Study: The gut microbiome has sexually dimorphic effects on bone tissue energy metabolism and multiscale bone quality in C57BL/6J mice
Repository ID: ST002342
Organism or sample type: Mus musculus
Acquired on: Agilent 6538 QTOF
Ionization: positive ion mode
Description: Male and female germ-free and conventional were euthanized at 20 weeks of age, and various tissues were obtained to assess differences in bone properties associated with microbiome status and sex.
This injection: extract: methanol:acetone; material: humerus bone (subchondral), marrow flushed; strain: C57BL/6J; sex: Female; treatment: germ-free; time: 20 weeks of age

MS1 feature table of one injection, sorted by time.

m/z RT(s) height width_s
193.991 847 1.1e3 19
213.886 847 8.5e2 15
123.154 847 7.7e2 23
353.263 850 2.0e3 109
102.127 850 1.6e3 29
108.957 851 3.1e3 59
231.905 851 2.1e3 35
138.101 853 7.9e3 20
117.931 853 1.0e3 19
141.953 854 2.6e3 30
297.158 854 1.2e3 7
124.959 855 3.3e3 20
105.940 855 1.3e3 27
381.291 855 1.2e3 60
124.152 857 1.4e3 41
262.918 857 1.3e3 60
425.210 858 1.0e3 30
250.174 858 8.7e2 14
305.154 860 1.8e3 33
110.974 860 1.4e3 16
217.097 861 3.4e3 45
139.104 861 1.2e3 23
226.901 862 1.4e3 60
138.994 864 1.5e3 23
118.907 864 1.3e3 11
239.234 864 9.8e2 19
137.958 865 2.3e3 16
134.997 865 1.0e3 10
1243.959 865 9.8e2 37
132.899 865 8.4e2 11
123.154 865 7.6e2 14
126.124 866 2.0e3 131
102.937 866 1.6e3 42
162.912 866 1.1e3 12
123.007 866 8.9e2 10
193.159 868 1.5e3 40
116.928 868 1.3e3 80
1521.953 868 1.1e3 185
108.077 869 2.6e3 54
231.900 870 1.8e3 18
218.915 870 1.5e3 72
148.093 870 1.2e3 8
230.889 870 1.1e3 14
100.074 872 1.3e3 16
104.104 872 1.0e3 12
138.101 873 6.8e3 10
114.951 873 1.6e3 15
288.918 873 1.6e3 46
161.977 873 1.6e3 38
134.093 873 1.5e3 18
212.140 873 1.1e3 10
297.158 873 8.7e2 10
193.991 875 1.0e3 10
226.152 875 8.3e2 10
301.134 876 1.7e3 60
243.936 876 1.4e3 98
142.945 876 1.4e3 26
130.155 876 1.3e3 30
134.940 876 1.0e3 7
324.886 876 8.0e2 10
109.987 877 1.1e3 64
285.276 879 1.8e3 10
381.291 879 1.1e3 50
175.118 879 1.0e3 19
136.045 879 9.6e2 8
116.973 880 1.7e3 30
162.916 880 1.7e3 26
100.939 880 1.6e3 48
102.127 880 1.2e3 11
130.998 881 2.7e3 41
195.909 881 1.2e3 34
220.927 881 1.2e3 20
250.174 881 1.2e3 5
114.918 881 1.1e3 8
139.100 881 9.4e2 14
143.995 883 2.1e3 26
231.900 883 1.7e3 11
226.906 883 1.2e3 15
1221.964 883 1.0e3 15
137.106 884 2.8e3 40
132.075 884 2.0e3 14
158.972 885 1.7e3 78
133.924 892 1.5e3 52
295.188 892 1.1e3 97
212.140 892 1.0e3 12
285.276 894 1.8e3 25
134.891 894 1.1e3 7
231.905 895 1.8e3 52
126.961 896 1.7e3 23
132.899 896 1.1e3 19
114.914 898 1.6e3 113
124.148 898 1.2e3 11
166.128 899 9.9e2 23
289.119 899 9.7e2 8
132.071 900 1.7e3 20
132.063 900 1.5e3 98
136.045 900 1.0e3 8
218.910 902 1.0e3 11
102.007 902 7.5e2 14
124.152 903 1.1e3 52
